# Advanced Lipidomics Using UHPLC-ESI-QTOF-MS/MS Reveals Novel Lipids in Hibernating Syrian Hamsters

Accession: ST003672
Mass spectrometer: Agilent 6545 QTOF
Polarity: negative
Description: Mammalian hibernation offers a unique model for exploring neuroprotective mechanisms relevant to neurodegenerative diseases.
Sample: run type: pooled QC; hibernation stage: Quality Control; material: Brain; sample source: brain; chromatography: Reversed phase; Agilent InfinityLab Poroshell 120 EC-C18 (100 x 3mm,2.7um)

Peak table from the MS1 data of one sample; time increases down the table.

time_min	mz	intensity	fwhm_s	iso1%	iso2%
13.31	813.730	1.3e3	7	59	-
13.31	769.703	1.3e3	6	57	-
13.31	1013.801	1.1e3	12	73	-
13.31	750.732	8.2e2	7	57	-
13.32	862.786	2.9e3	3	56	23
13.32	778.728	1.1e3	9	-	-
13.32	785.666	1.0e3	5	61	-
13.32	786.708	9.7e2	6	65	-
13.32	1106.919	8.1e2	7	-	-
13.33	535.545	3.9e3	7	38	-
13.33	1024.041	2.5e3	355	-	-
13.34	888.801	2.4e3	5	65	25
13.34	317.020	9.0e2	324	-	-
13.35	1064.908	1.6e3	7	67	35
13.35	389.999	1.2e3	79	-	-
13.35	720.589	8.4e2	88	-	-
13.35	891.774	8.2e2	3	-	-
13.36	904.843	1.9e3	7	66	29
13.36	1038.895	8.5e2	5	66	-
13.37	253.081	1.2e3	136	-	-
13.39	501.241	1.2e3	170	-	-
13.39	470.299	9.5e2	6	-	-
13.40	860.924	8.8e2	46	-	-
13.41	446.966	1.0e3	27	-	-
13.44	139.005	8.0e2	41	-	-
13.46	864.801	8.1e2	9	-	-
13.47	892.833	1.3e3	8	68	-
13.50	353.202	1.3e3	175	-	-
13.50	537.029	8.5e2	313	-	-
13.51	780.744	2.9e3	7	53	17
13.51	773.002	1.2e3	71	-	-
13.51	783.719	7.8e2	11	-	-
13.52	824.770	1.9e3	9	66	-
13.53	611.275	1.1e3	60	-	-
13.54	792.744	1.4e3	10	68	-
13.54	199.005	8.1e2	58	-	-
13.54	313.166	1.2e3	55	-	-
13.55	940.955	9.9e2	11	-	-
13.55	888.801	9.2e2	4	-	-
13.56	549.560	2.4e3	7	40	-
13.56	1090.923	1.1e3	10	61	-
13.56	591.024	9.6e2	3	-	-
13.57	605.037	8.8e2	5	-	-
13.58	199.096	7.9e2	51	-	-
13.59	137.024	8.0e2	5	-	-
13.59	566.998	7.9e2	2	-	-
13.62	905.828	2.9e3	7	71	-
13.62	185.080	1.3e3	22	-	-
13.62	806.987	1.2e3	351	-	-
13.62	526.965	8.9e2	2	-	-
13.63	582.369	8.3e2	15	-	-
13.64	1015.817	1.9e3	6	73	28
13.64	907.846	9.4e2	9	-	-
13.65	345.014	2.9e3	343	-	-
13.68	872.948	7.9e2	51	-	-
13.71	259.998	8.0e2	58	-	-
13.71	858.948	7.8e2	75	-	-
13.72	890.817	3.1e3	4	74	-
13.74	794.759	4.2e3	9	59	16
13.74	838.785	2.5e3	10	58	-
13.74	1053.884	1.3e3	5	101	-
13.74	797.735	1.0e3	9	-	-
13.75	806.759	9.7e2	8	-	-
13.75	138.019	9.1e2	101	-	-
13.76	842.961	8.0e2	60	-	-
13.77	393.170	1.6e3	305	-	-
13.80	932.876	1.5e3	8	67	41
13.84	185.117	8.6e2	176	-	-
13.86	563.575	1.4e3	10	-	-
13.87	340.202	3.7e3	338	-	-
13.87	920.864	1.7e3	8	68	27
13.87	591.018	8.9e2	43	-	-
13.88	892.834	1.0e3	9	-	-
13.88	359.186	1.0e3	40	-	-
13.88	936.860	1.0e3	8	63	-
13.88	331.035	8.9e2	24	-	-
13.89	893.836	9.6e2	8	-	-
13.91	583.244	1.1e3	21	-	-
13.95	227.200	2.6e3	400	-	-
13.96	808.775	1.9e3	9	65	-
13.97	552.028	9.0e2	6	-	-
13.98	820.775	1.1e3	9	61	-
13.99	552.013	8.9e2	5	-	-
13.99	413.037	1.1e3	210	-	-
14.00	1004.025	1.0e3	311	-	-
14.01	402.998	1.4e3	321	-	-
14.01	139.005	8.6e2	53	-	-
14.02	734.963	1.0e3	102	-	-
14.04	321.210	7.9e2	47	-	-
14.04	446.969	9.4e2	3	-	-
14.04	442.036	8.1e2	95	-	-
14.05	842.961	1.0e3	31	-	-
14.06	591.019	9.8e2	100	-	-
14.06	157.086	7.9e2	50	-	-
14.07	277.027	2.0e3	343	-	-
14.07	940.953	1.0e3	12	-	-
14.08	933.860	1.7e3	9	93	-
14.08	421.202	1.4e3	347	-	-
14.08	143.021	1.2e3	37	-	-
14.08	446.967	9.7e2	40	-	-
14.09	199.005	9.2e2	32	-	-
14.11	270.251	1.2e3	9	-	-
14.11	577.592	1.0e3	18	-	-
14.13	950.874	9.7e2	10	-	-
14.13	906.848	8.5e2	11	81	-
14.13	238.073	8.3e2	70	-	-
14.15	699.477	1.1e3	274	-	-
14.16	868.994	8.1e2	27	-	-
14.17	951.878	8.0e2	8	-	-
14.18	280.977	1.1e3	49	-	-
14.19	482.318	1.5e3	19	-	-
14.19	101.060	9.6e2	62	-	-
14.20	822.791	2.5e3	10	61	-
14.20	918.851	8.9e2	7	55	-
14.22	194.081	8.3e2	83	-	-
14.23	313.167	1.2e3	48	-	-
14.23	470.299	9.5e2	4	-	-
14.23	398.334	8.0e2	32	-	-
14.27	940.953	1.0e3	4	-	-
14.27	181.991	8.1e2	18	-	-
14.28	157.122	1.2e3	78	-	-
14.28	482.297	1.0e3	6	-	-
14.32	1051.945	8.7e2	320	-	-
14.33	1023.976	1.4e3	361	-	-
14.33	255.196	9.2e2	4	-	-
14.34	948.895	1.1e3	8	65	-
14.36	920.864	1.2e3	8	84	-
14.36	842.967	8.4e2	6	-	-
14.38	169.086	1.1e3	23	-	-
14.38	964.891	1.1e3	9	80	-
14.40	269.247	4.0e3	400	-	-
14.40	1030.011	8.5e2	308	-	-
14.42	509.019	1.3e3	213	-	-
14.44	102.931	2.5e3	329	-	-
14.47	241.216	3.3e3	367	-	-
14.47	715.018	1.8e3	312	-	-
14.47	818.949	8.6e2	80	-	-
14.47	566.999	7.8e2	18	-	-
14.48	482.319	1.4e3	60	-	-
14.49	403.263	1.8e3	290	-	-
14.50	482.297	9.7e2	20	-	-
14.51	676.995	8.5e2	109	-	-
14.52	729.026	1.6e3	299	-	-
14.53	485.001	1.6e3	333	-	-
14.56	731.003	8.0e2	15	-	-
14.58	399.022	1.3e3	230	-	-
14.58	427.017	3.0e3	342	-	-
14.59	580.996	8.7e2	102	-	-
14.59	259.998	8.0e2	15	-	-
14.59	426.365	7.8e2	294	-	-
14.59	1006.979	7.8e2	46	-	-
14.63	242.219	8.6e2	76	-	-
14.63	842.962	8.5e2	67	-	-
14.64	523.032	2.3e3	277	-	-
14.64	978.906	8.0e2	11	-	-
14.66	142.019	4.3e3	350	-	-
14.66	461.334	9.7e2	188	-	-
14.66	934.880	8.9e2	9	73	-
14.67	481.025	1.3e3	94	-	-
14.68	773.003	1.2e3	59	-	-
14.69	776.962	1.0e3	167	-	-
14.70	313.237	7.9e2	89	-	-
14.73	362.980	1.7e3	342	-	-
14.74	224.022	9.6e2	309	-	-
14.75	447.269	2.0e3	359	-	-
14.77	570.972	1.0e3	290	-	-
14.78	850.822	8.9e2	9	-	-
14.78	566.999	8.7e2	15	-	-
14.81	704.986	8.6e2	44	-	-
14.82	818.950	8.5e2	37	-	-
14.82	540.979	8.3e2	31	-	-
14.83	337.203	1.3e3	252	-	-
14.83	489.189	1.0e3	192	-	-
14.84	299.257	1.6e3	150	-	-
14.84	387.217	7.9e2	278	-	-
14.87	416.988	8.3e2	26	-	-
14.88	731.005	7.8e2	28	-	-
14.89	305.055	8.5e2	5	-	-
14.92	171.101	1.8e3	260	-	-
14.93	1025.043	8.2e2	337	-	-
14.93	221.153	8.9e2	110	-	-
14.94	567.005	8.3e2	4	-	-
14.95	992.922	1.1e3	9	72	-
14.95	446.968	1.1e3	3	-	-
14.95	580.995	7.8e2	19	-	-
14.96	948.895	1.2e3	10	84	-
15.03	113.022	1.7e3	166	-	-
15.03	327.182	1.4e3	160	-	-
15.05	495.040	1.1e3	128	-	-
15.06	940.956	1.0e3	4	-	-
15.08	359.030	3.0e3	339	-	-
15.08	313.236	8.3e2	96	-	-
15.13	693.277	8.1e2	290	-	-
15.13	446.969	9.2e2	17	-	-
15.13	868.993	8.3e2	33	-	-
15.15	554.002	9.0e2	44	-	-
15.16	997.011	2.0e3	343	-	-
15.16	983.994	1.4e3	328	-	-
15.17	306.025	1.8e3	175	-	-
15.18	676.995	7.8e2	13	-	-
15.20	552.029	8.7e2	61	-	-
15.20	482.297	8.3e2	4	-	-
15.21	580.995	8.1e2	49	-	-
15.22	734.963	9.3e2	35	-	-
15.23	529.273	1.3e3	350	-	-
15.24	101.060	8.0e2	41	-	-
15.26	110.974	8.3e2	14	-	-
15.28	495.441	7.8e2	290	-	-
15.29	962.911	8.5e2	7	78	-
15.35	567.000	9.6e2	18	-	-
15.35	818.951	8.0e2	8	-	-
15.38	773.002	1.3e3	193	-	-
15.38	801.012	7.9e2	25	-	-
15.39	940.951	1.0e3	4	-	-
15.39	465.466	8.3e2	79	-	-
15.40	690.997	1.9e3	312	-	-
15.41	446.962	9.1e2	8	-	-
15.42	430.015	9.5e2	27	-	-
15.43	171.065	1.8e3	77	-	-
15.45	475.173	9.2e2	110	-	-
15.47	513.990	1.4e3	261	-	-
15.48	389.029	7.9e2	261	-	-
15.49	734.962	8.6e2	32	-	-
15.50	181.991	8.1e2	24	-	-
15.53	687.022	1.1e3	324	-	-
15.53	482.297	8.1e2	13	-	-
15.53	118.969	2.1e3	308	-	-
15.53	776.962	1.2e3	128	-	-
15.54	127.075	8.4e2	150	-	-
15.55	312.171	3.5e3	344	-	-
15.58	746.975	7.8e2	215	-	-
15.60	778.594	9.9e2	104	-	-
15.61	965.998	1.0e3	301	-	-
15.61	595.023	8.1e2	182	-	-
15.62	319.015	9.9e2	11	-	-
15.65	977.929	8.8e2	8	-	-
15.66	976.926	8.9e2	10	-	-
15.67	1020.958	8.8e2	16	-	-
15.67	482.297	8.7e2	7	-	-
15.69	591.016	9.6e2	31	-	-
15.72	731.005	7.9e2	37	-	-
15.73	418.325	8.2e2	224	-	-
15.73	194.081	8.0e2	26	-	-
15.73	201.112	8.0e2	10	-	-
15.73	119.946	1.2e3	45	-	-
15.73	566.999	8.2e2	15	-	-
15.76	503.205	1.1e3	49	-	-
15.77	199.097	9.7e2	14	-	-
15.78	183.101	2.0e3	367	-	-
15.80	282.954	8.1e2	101	-	-
15.81	298.246	8.2e2	10	-	-
15.82	326.186	4.4e3	343	-	-
15.82	271.227	1.4e3	239	-	-
15.84	563.029	8.0e2	6	-	-
15.88	263.011	9.9e2	107	-	-
15.88	665.247	8.6e2	309	-	-
15.91	143.990	5.4e3	325	-	-
15.92	482.297	9.5e2	10	-	-
15.96	486.972	2.4e3	313	-	-
15.96	693.971	1.0e3	330	-	-
15.96	567.000	8.1e2	15	-	-
15.97	446.965	1.0e3	47	-	-
15.99	388.997	8.6e2	63	-	-
16.00	734.964	8.8e2	8	-	-
16.04	137.024	8.7e2	25	-	-
16.07	115.919	4.8e3	343	-	-
16.07	118.040	8.9e2	98	-	-
16.10	482.296	8.0e2	12	-	-
16.11	101.060	8.6e2	35	-	-
16.13	677.024	8.2e2	43	-	-
16.14	309.172	2.2e3	344	-	-
16.14	591.022	9.1e2	7	-	-
16.16	595.994	1.3e3	156	-	-
16.22	446.963	1.1e3	8	-	-
16.24	341.198	1.4e3	293	-	-
16.24	832.931	8.5e2	193	-	-
16.25	446.978	8.5e2	3	-	-
16.26	221.153	8.2e2	9	-	-
16.28	734.962	9.2e2	51	-	-
16.29	605.021	1.5e3	117	-	-
16.31	591.018	8.5e2	60	-	-
16.34	1079.977	1.1e3	271	-	-
16.36	417.209	7.9e2	211	-	-
16.37	650.978	1.9e3	316	-	-
16.38	872.948	8.9e2	245	-	-
16.38	282.955	8.7e2	4	-	-
16.40	582.370	7.8e2	92	-	-
16.42	813.007	1.5e3	319	-	-
16.44	288.994	8.7e2	42	-	-
16.49	898.962	1.5e3	300	-	-
16.51	801.005	8.6e2	25	-	-
16.53	955.970	1.4e3	311	-	-
16.54	298.155	1.3e3	199	-	-
16.54	101.060	8.5e2	21	-	-
16.54	513.020	8.4e2	267	-	-
16.59	790.945	8.7e2	296	-	-
16.59	567.003	8.1e2	40	-	-
16.60	552.011	8.1e2	3	-	-
16.62	213.185	1.3e3	20	-	-
16.62	488.969	9.1e2	286	-	-
16.63	186.112	8.6e2	20	-	-
16.64	689.015	1.3e3	300	-	-
16.65	101.060	8.5e2	8	-	-
16.65	157.086	8.5e2	53	-	-
16.65	828.978	8.2e2	68	-	-
16.67	482.299	8.9e2	4	-	-
16.68	565.024	2.8e3	321	-	-
16.68	734.958	8.5e2	3	-	-
16.69	483.021	2.8e3	324	-	-
16.69	282.953	9.7e2	12	-	-
16.70	446.966	1.1e3	24	-	-
16.70	381.232	7.9e2	91	-	-
16.72	470.031	2.6e3	322	-	-
16.73	552.029	9.0e2	83	-	-
16.73	173.080	7.8e2	10	-	-
16.74	236.077	5.4e3	369	-	-
16.75	242.965	7.9e2	98	-	-
16.76	199.006	8.1e2	32	-	-
16.77	407.186	1.9e3	348	-	-
16.77	282.951	8.9e2	45	-	-
16.77	313.236	8.0e2	91	-	-
16.77	633.018	3.1e3	330	-	-
16.79	605.022	1.4e3	98	-	-
16.79	138.019	9.1e2	158	-	-
16.80	446.964	1.2e3	64	-	-
16.81	353.202	1.1e3	25	-	-
16.82	146.965	2.4e3	293	-	-
16.82	313.166	1.4e3	123	-	-
16.89	297.242	2.4e3	401	-	-
16.89	200.946	8.0e2	31	-	-
16.90	383.315	1.6e3	347	-	-
16.92	868.001	1.1e3	351	-	-
16.92	552.028	8.5e2	35	-	-
16.92	482.297	8.2e2	6	-	-
16.93	647.027	2.9e3	313	19	-
16.94	622.983	8.0e2	297	-	-
16.96	695.545	7.9e2	251	-	-
16.96	634.018	7.8e2	7	-	-
16.97	355.284	8.7e2	142	-	-
16.99	446.960	1.0e3	5	-	-
17.01	801.015	8.8e2	16	-	-
17.02	180.922	7.9e2	150	-	-
17.02	341.268	1.1e3	58	-	-
17.02	185.117	7.9e2	80	-	-
17.03	242.175	1.1e3	72	-	-
17.04	482.319	1.3e3	46	-	-
17.04	832.930	8.0e2	23	-	-
17.05	778.591	9.4e2	104	-	-
17.06	297.152	5.1e3	357	-	-
17.06	482.314	1.1e3	10	-	-
17.12	116.972	4.7e3	334	-	-
17.12	936.998	7.8e2	278	-	-
17.13	239.066	3.0e3	365	-	-
17.14	567.001	8.4e2	14	-	-
17.15	580.995	8.5e2	43	-	-
17.17	568.975	2.5e3	296	-	-
17.20	860.924	1.2e3	262	-	-
17.20	858.947	9.9e2	131	-	-
17.20	591.016	8.8e2	26	-	-
17.20	199.096	7.8e2	100	-	-
17.21	265.007	2.4e3	314	-	-
17.23	1019.956	9.7e2	288	-	-
17.24	818.949	9.3e2	114	-	-
17.26	101.060	8.5e2	47	-	-
17.27	471.031	8.0e2	79	-	-
17.29	619.032	8.6e2	55	-	-
17.31	237.080	1.1e3	36	-	-
17.32	526.988	2.1e3	300	-	-
17.32	732.981	2.0e3	313	-	-
17.33	472.002	1.3e3	307	-	-
17.34	200.946	8.3e2	13	-	-
17.35	404.970	8.7e2	148	-	-
17.37	771.016	1.8e3	319	-	-
17.37	340.329	9.0e2	16	-	-
17.38	304.046	1.2e3	64	-	-
17.40	591.023	7.8e2	6	-	-
17.41	322.966	1.9e3	229	-	-
17.42	853.000	8.7e2	288	-	-
17.43	348.013	1.2e3	158	-	-
17.44	199.006	8.1e2	61	-	-
17.44	571.192	7.8e2	216	-	-
17.48	509.019	1.5e3	113	-	-
17.50	774.969	2.4e3	299	-	-
17.50	444.983	1.9e3	315	-	-
17.52	610.967	1.4e3	258	-	-
17.52	279.231	1.9e3	401	-	-
17.54	759.000	1.8e3	148	-	-
17.54	820.908	8.5e2	99	-	-
17.57	327.182	1.5e3	163	-	-
17.57	238.073	7.9e2	27	-	-
17.60	815.988	8.6e2	117	-	-
17.60	818.950	8.4e2	16	-	-
17.61	567.003	8.5e2	10	-	-
17.62	528.964	1.2e3	157	-	-
17.63	842.962	9.5e2	124	-	-
17.63	325.149	8.5e2	9	-	-
17.63	321.210	8.2e2	29	-	-
17.64	265.146	3.4e3	358	-	-
17.65	373.202	9.1e2	338	-	-
17.66	353.202	1.4e3	58	-	-
